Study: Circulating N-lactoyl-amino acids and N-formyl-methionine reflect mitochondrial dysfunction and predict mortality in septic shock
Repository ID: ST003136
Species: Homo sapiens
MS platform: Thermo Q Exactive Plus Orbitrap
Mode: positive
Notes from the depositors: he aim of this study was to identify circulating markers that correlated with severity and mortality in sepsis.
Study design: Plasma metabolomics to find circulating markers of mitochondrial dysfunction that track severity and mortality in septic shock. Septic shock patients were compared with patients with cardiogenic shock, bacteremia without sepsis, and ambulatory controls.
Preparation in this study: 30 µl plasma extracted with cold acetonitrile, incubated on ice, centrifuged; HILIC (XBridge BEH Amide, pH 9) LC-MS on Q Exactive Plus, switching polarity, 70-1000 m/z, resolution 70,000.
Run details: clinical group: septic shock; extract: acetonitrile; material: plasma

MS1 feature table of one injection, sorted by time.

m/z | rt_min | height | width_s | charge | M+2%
78.956 | 6.30 | 1.6e5 | 16 | - | -
717.054 | 6.32 | 9.0e5 | 5 | 1 | 36
274.910 | 6.32 | 7.6e5 | 14 | - | -
244.079 | 6.32 | 7.2e5 | 5 | - | -
739.036 | 6.32 | 7.2e5 | 5 | 1 | 33
286.101 | 6.32 | 7.1e5 | 6 | - | -
548.978 | 6.32 | 3.5e5 | 5 | - | -
592.941 | 6.32 | 3.0e5 | 3 | - | -
318.900 | 6.32 | 3.0e5 | 6 | - | -
546.997 | 6.32 | 2.8e5 | 5 | - | -
570.959 | 6.32 | 2.6e5 | 5 | - | -
296.918 | 6.32 | 2.0e5 | 25 | - | -
526.969 | 6.32 | 2.0e5 | 6 | - | -
396.987 | 6.32 | 1.9e5 | 5 | - | -
488.974 | 6.32 | 1.7e5 | 5 | - | -
136.048 | 6.32 | 1.6e5 | 3 | - | -
375.005 | 6.34 | 2.4e5 | 6 | - | -
209.073 | 6.34 | 2.4e5 | 7 | - | -
779.029 | 6.34 | 2.3e5 | 5 | - | -
151.048 | 6.34 | 2.2e5 | 6 | - | -
173.128 | 6.34 | 8.7e4 | 8 | - | -
78.765 | 6.34 | 8.5e4 | 5 | - | -
288.087 | 6.34 | 8.1e4 | 11 | - | -
212.936 | 6.34 | 7.1e4 | 5 | - | -
251.100 | 6.34 | 5.4e4 | 15 | - | -
198.085 | 6.36 | 3.2e5 | 7 | - | -
155.043 | 6.36 | 3.0e5 | 5 | - | -
165.051 | 6.36 | 2.7e5 | 11 | - | -
353.023 | 6.36 | 1.9e5 | 6 | - | -
288.119 | 6.36 | 1.7e5 | 6 | - | -
262.081 | 6.36 | 1.2e5 | 4 | - | -
203.103 | 6.36 | 1.1e5 | 9 | - | -
370.999 | 6.36 | 9.3e4 | 8 | - | -
185.032 | 6.36 | 8.6e4 | 10 | - | -
285.069 | 6.36 | 8.3e4 | 4 | - | -
156.070 | 6.36 | 8.1e4 | 5 | - | -
156.082 | 6.36 | 8.0e4 | 17 | - | -
263.056 | 6.36 | 7.0e4 | 8 | - | -
173.092 | 6.36 | 5.9e4 | 15 | - | -
124.024 | 6.36 | 4.5e4 | 8 | - | -
205.086 | 6.36 | 4.4e4 | 17 | - | -
217.155 | 6.37 | 6.6e4 | 7 | - | -
142.035 | 6.37 | 5.3e4 | 6 | - | -
180.898 | 6.39 | 9.0e4 | 5 | - | -
263.087 | 6.39 | 7.8e4 | 7 | - | -
84.081 | 6.39 | 6.3e4 | 18 | - | -
82.052 | 6.39 | 5.9e4 | 17 | - | -
116.107 | 6.39 | 5.3e4 | 19 | - | -
532.214 | 6.39 | 4.2e4 | 7 | - | -
334.137 | 6.39 | 3.1e4 | 7 | - | -
257.074 | 6.42 | 6.0e5 | 7 | 1 | -
102.091 | 6.42 | 5.0e5 | 24 | - | -
146.118 | 6.42 | 3.0e5 | 17 | - | -
392.116 | 6.42 | 2.4e5 | 10 | - | -
157.074 | 6.42 | 2.0e5 | 12 | - | -
263.124 | 6.42 | 1.9e5 | 7 | - | -
359.124 | 6.42 | 1.5e5 | 12 | - | -
95.060 | 6.42 | 1.3e5 | 13 | - | -
153.158 | 6.42 | 1.1e5 | 17 | - | -
395.117 | 6.42 | 1.1e5 | 9 | - | -
76.076 | 6.42 | 9.6e4 | 19 | - | -
402.882 | 6.42 | 9.5e4 | 11 | - | -
430.161 | 6.42 | 9.1e4 | 12 | - | -
204.123 | 6.42 | 7.6e4 | 18 | - | -
279.044 | 6.42 | 7.2e4 | 7 | - | -
93.045 | 6.42 | 7.2e4 | 13 | - | -
264.090 | 6.42 | 6.7e4 | 9 | - | -
188.176 | 6.42 | 6.4e4 | 19 | - | -
266.124 | 6.42 | 6.0e4 | 6 | - | -
246.079 | 6.42 | 5.4e4 | 9 | - | -
229.155 | 6.42 | 5.4e4 | 15 | - | -
138.055 | 6.42 | 4.8e4 | 16 | - | -
501.199 | 6.42 | 4.7e4 | 7 | - | -
113.107 | 6.42 | 4.0e4 | 17 | - | -
137.071 | 6.42 | 3.9e4 | 12 | - | -
301.026 | 6.42 | 3.8e4 | 5 | - | -
124.087 | 6.44 | 2.5e5 | 19 | - | -
279.056 | 6.44 | 2.4e5 | 7 | - | -
194.033 | 6.44 | 2.3e5 | 11 | - | -
349.110 | 6.44 | 1.6e5 | 6 | - | -
257.062 | 6.44 | 1.6e5 | 7 | - | -
301.038 | 6.44 | 1.3e5 | 6 | - | -
191.066 | 6.44 | 1.2e5 | 10 | - | -
108.056 | 6.44 | 9.9e4 | 16 | - | -
285.119 | 6.44 | 9.2e4 | 14 | - | -
213.123 | 6.44 | 7.8e4 | 9 | - | -
184.920 | 6.44 | 6.5e4 | 10 | - | -
232.129 | 6.44 | 5.5e4 | 5 | - | -
386.124 | 6.44 | 4.8e4 | 10 | - | -
89.071 | 6.44 | 4.6e4 | 16 | - | -
145.134 | 6.44 | 4.0e4 | 10 | - | -
213.048 | 6.44 | 3.4e4 | 9 | - | -
332.894 | 6.44 | 3.3e4 | 5 | - | -
486.864 | 6.44 | 3.1e4 | 5 | - | -
570.847 | 6.44 | 3.1e4 | 6 | - | -
111.055 | 6.46 | 2.7e5 | 19 | - | -
147.113 | 6.46 | 2.5e5 | 18 | - | -
337.153 | 6.46 | 1.5e5 | 11 | - | -
399.127 | 6.46 | 1.2e5 | 6 | - | -
339.155 | 6.46 | 1.1e5 | 7 | - | -
